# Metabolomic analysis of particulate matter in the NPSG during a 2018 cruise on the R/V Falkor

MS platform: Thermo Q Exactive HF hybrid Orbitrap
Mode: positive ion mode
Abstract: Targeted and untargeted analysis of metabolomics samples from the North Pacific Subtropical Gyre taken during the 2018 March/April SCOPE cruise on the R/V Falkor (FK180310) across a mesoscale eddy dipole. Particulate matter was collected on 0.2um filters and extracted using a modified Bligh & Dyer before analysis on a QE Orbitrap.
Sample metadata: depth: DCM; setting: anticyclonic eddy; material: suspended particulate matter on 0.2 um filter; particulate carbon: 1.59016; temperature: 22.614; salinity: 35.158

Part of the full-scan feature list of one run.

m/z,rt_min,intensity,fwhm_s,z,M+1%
242.880,7.49,5.6e4,21,-,-
227.092,7.49,5.5e4,9,-,-
283.283,7.49,5.3e4,13,-,-
271.190,7.49,5.3e4,5,-,-
127.112,7.49,5.3e4,10,-,-
119.069,7.49,5.1e4,10,-,-
116.985,7.51,7.3e4,16,-,-
339.833,7.51,6.6e4,20,-,-
200.934,7.52,1.2e5,35,-,-
245.991,7.52,7.9e4,29,-,-
184.133,7.52,7.3e4,21,-,-
169.097,7.52,6.8e4,21,-,-
154.072,7.52,6.5e4,8,-,-
341.831,7.52,6.0e4,24,-,-
87.056,7.52,6.0e4,8,-,-
257.102,7.52,5.7e4,5,-,-
140.143,7.52,5.0e4,25,-,-
285.904,7.54,1.6e5,31,-,-
281.909,7.54,1.4e5,25,-,-
204.965,7.54,1.2e5,31,-,-
225.079,7.54,1.1e5,16,-,-
202.967,7.54,1.1e5,31,-,-
397.757,7.54,1.0e5,25,-,-
299.884,7.54,9.9e4,32,-,-
147.080,7.54,6.2e4,12,-,-
410.239,7.54,6.0e4,29,-,-
114.987,7.56,8.2e4,18,-,-
244.944,7.56,6.2e4,27,-,-
288.862,7.56,5.3e4,15,-,-
202.931,7.57,1.1e5,37,-,-
96.089,7.57,4.9e4,10,-,-
143.011,7.59,5.9e4,33,-,-
228.131,7.59,5.1e4,27,-,-
73.077,7.60,6.1e4,69,-,-
98.097,7.60,5.4e4,5,-,-
198.089,7.62,6.2e4,12,-,-
157.097,7.62,5.9e4,13,-,-
290.269,7.62,5.3e4,6,-,-
229.978,7.63,2.0e5,31,-,-
220.118,7.63,9.9e4,45,-,-
203.092,7.63,6.3e4,23,-,-
96.045,7.63,5.5e4,22,-,-
158.081,7.63,4.5e4,7,-,-
187.108,7.65,8.5e4,19,-,-
242.947,7.65,6.4e4,7,-,-
230.175,7.65,5.3e4,8,-,-
83.086,7.65,4.5e4,9,-,-
153.066,7.66,5.8e4,19,-,-
155.982,7.69,7.0e4,29,-,-
285.971,7.69,6.9e4,28,-,-
259.118,7.69,6.5e4,25,-,-
177.058,7.71,1.1e5,16,-,-
179.054,7.71,6.4e4,25,-,-
139.086,7.71,4.8e4,10,-,-
152.074,7.72,9.5e4,15,-,-
165.064,7.72,5.9e4,41,-,-
285.030,7.72,5.1e4,7,-,-
402.249,7.74,5.1e4,16,-,-
190.144,7.75,1.4e5,15,-,-
167.068,7.77,6.0e4,17,-,-
96.089,7.77,4.7e4,10,-,-
142.086,7.80,7.5e4,88,-,-
142.054,7.80,6.3e4,55,-,-
119.069,7.80,5.2e4,11,-,-
172.133,7.81,1.1e5,36,-,-
182.094,7.81,1.0e5,17,-,-
182.024,7.81,8.5e4,44,-,-
313.000,7.81,7.0e4,27,-,-
344.207,7.81,5.8e4,22,-,-
274.201,7.81,5.7e4,28,-,-
152.047,7.81,4.6e4,7,-,-
83.015,7.83,6.4e4,7,-,-
148.097,7.83,5.7e4,26,-,-
161.063,7.84,1.9e5,21,-,-
165.051,7.84,1.4e5,89,-,-
97.040,7.84,7.5e4,134,-,-
112.040,7.84,6.1e4,39,-,-
278.212,7.84,5.9e4,25,-,-
289.165,7.84,5.2e4,19,-,-
434.275,7.84,4.9e4,11,-,-
299.185,7.84,4.7e4,5,-,-
100.025,7.86,1.5e5,86,-,-
112.062,7.86,9.8e4,15,-,-
177.055,7.86,8.9e4,203,-,-
337.205,7.86,7.0e4,37,-,-
143.070,7.86,5.8e4,8,-,-
391.284,7.86,5.8e4,5,-,-
185.154,7.86,5.5e4,44,-,-
212.212,7.86,5.4e4,8,-,-
149.117,7.86,5.4e4,16,-,-
203.092,7.86,5.0e4,5,-,-
264.181,7.86,4.9e4,5,-,-
130.050,7.87,6.7e4,34,-,-
313.143,7.87,6.7e4,62,-,-
138.028,7.87,6.4e4,33,-,-
188.092,7.87,5.9e4,9,-,-
243.159,7.87,5.4e4,14,-,-
176.092,7.92,7.8e4,50,-,-
222.149,7.92,5.3e4,9,-,-
237.112,7.92,4.6e4,4,-,-
223.977,7.93,2.4e5,384,-,-
133.099,7.93,1.3e5,15,-,-
214.975,7.93,9.0e4,22,-,-
251.985,7.93,8.4e4,42,-,-
200.994,7.93,8.0e4,25,-,-
167.090,7.93,7.0e4,14,-,-
98.097,7.93,6.6e4,92,-,-
142.123,7.93,6.4e4,55,-,-
318.155,7.93,5.8e4,5,-,-
113.071,7.93,5.6e4,29,-,-
112.051,7.93,5.2e4,9,-,-
143.107,7.93,5.1e4,10,-,-
127.112,7.93,4.6e4,11,-,-
271.190,7.93,4.5e4,13,-,-
198.997,7.95,1.1e5,34,-,-
240.024,7.95,8.7e4,45,-,-
103.087,7.95,6.6e4,24,-,-
229.155,7.95,6.5e4,8,-,-
241.004,7.95,6.4e4,21,-,-
195.088,7.95,5.9e4,20,-,-
198.113,7.95,5.7e4,18,-,-
283.283,7.95,5.3e4,7,-,-
281.175,7.95,4.5e4,5,-,-
257.102,7.95,4.2e4,5,-,-
239.957,7.96,2.2e5,45,-,-
122.072,7.96,6.5e4,68,-,-
126.091,7.96,5.8e4,27,-,-
237.959,7.98,1.8e5,40,-,-
134.081,7.98,1.1e5,48,-,-
148.043,7.98,1.0e5,14,-,-
145.061,7.98,6.0e4,19,-,-
175.112,7.98,5.9e4,15,-,-
117.103,7.98,5.9e4,23,-,-
84.081,7.99,6.0e4,16,-,-
346.186,7.99,4.8e4,6,-,-
221.154,7.99,4.8e4,9,-,-
255.935,8.01,6.7e4,21,-,-
221.117,8.01,5.1e4,6,-,-
151.042,8.02,6.1e4,9,-,-
169.069,8.02,5.2e4,9,-,-
275.149,8.02,4.4e4,10,-,-
96.045,8.04,6.6e4,26,-,-
304.212,8.04,5.1e4,7,-,-
802.964,8.05,6.8e4,14,-,-
151.061,8.05,6.4e4,9,-,-
376.197,8.05,4.3e4,6,-,-
183.037,8.07,5.4e4,6,-,-
140.079,8.07,4.2e4,7,-,-
71.050,8.07,4.0e4,5,-,-
157.170,8.08,1.8e5,31,-,-
90.055,8.08,6.3e4,18,-,-
84.012,8.11,4.6e4,6,-,-
135.454,8.13,7.5e4,18,-,-
114.055,8.14,8.4e4,20,-,-
149.060,8.14,6.1e4,41,-,-
85.077,8.14,5.0e4,6,-,-
62.019,8.16,7.4e4,11,-,-
61.011,8.16,5.8e4,10,-,-
182.081,8.17,2.2e5,23,-,-
241.954,8.17,8.2e4,36,-,-
333.879,8.17,7.6e4,35,-,-
126.103,8.17,4.2e4,6,-,-
149.117,8.19,6.8e4,75,-,-
268.154,8.19,6.1e4,43,-,-
335.877,8.19,5.0e4,11,-,-
327.180,8.19,4.6e4,9,-,-
761.011,8.21,2.5e5,39,-,-
120.024,8.21,6.6e4,13,-,-
141.139,8.21,6.0e4,20,-,-
167.143,8.21,4.8e4,8,-,-
290.269,8.21,4.8e4,16,-,-
334.222,8.21,4.7e4,10,-,-
753.023,8.22,1.7e5,46,-,-
251.934,8.22,5.8e4,27,-,-
157.987,8.22,5.0e4,10,-,-
174.113,8.24,2.3e5,147,-,-
147.047,8.24,1.4e5,20,-,-
178.123,8.24,1.3e5,101,-,-
134.643,8.24,8.3e4,18,-,-
172.181,8.24,6.8e4,23,-,-
259.987,8.24,6.5e4,57,-,-
360.238,8.24,6.1e4,7,-,-
153.127,8.24,5.6e4,9,-,-
227.310,8.24,4.7e4,14,-,-
763.008,8.25,1.4e5,36,-,-
382.000,8.25,8.9e4,44,-,-
383.997,8.25,8.7e4,43,-,-
191.074,8.25,7.5e4,25,-,-
73.029,8.25,7.1e4,17,-,-
222.149,8.25,6.5e4,13,-,-
116.985,8.25,5.5e4,30,-,-
394.244,8.25,4.9e4,7,-,-
287.149,8.25,4.6e4,10,-,-
338.217,8.25,4.4e4,8,-,-
216.123,8.27,4.4e4,7,-,-
242.223,8.28,1.3e5,19,-,-
100.040,8.28,1.1e5,18,-,-
182.060,8.28,8.1e4,12,-,-
247.166,8.28,5.9e4,50,-,-
277.953,8.30,4.7e4,11,-,-
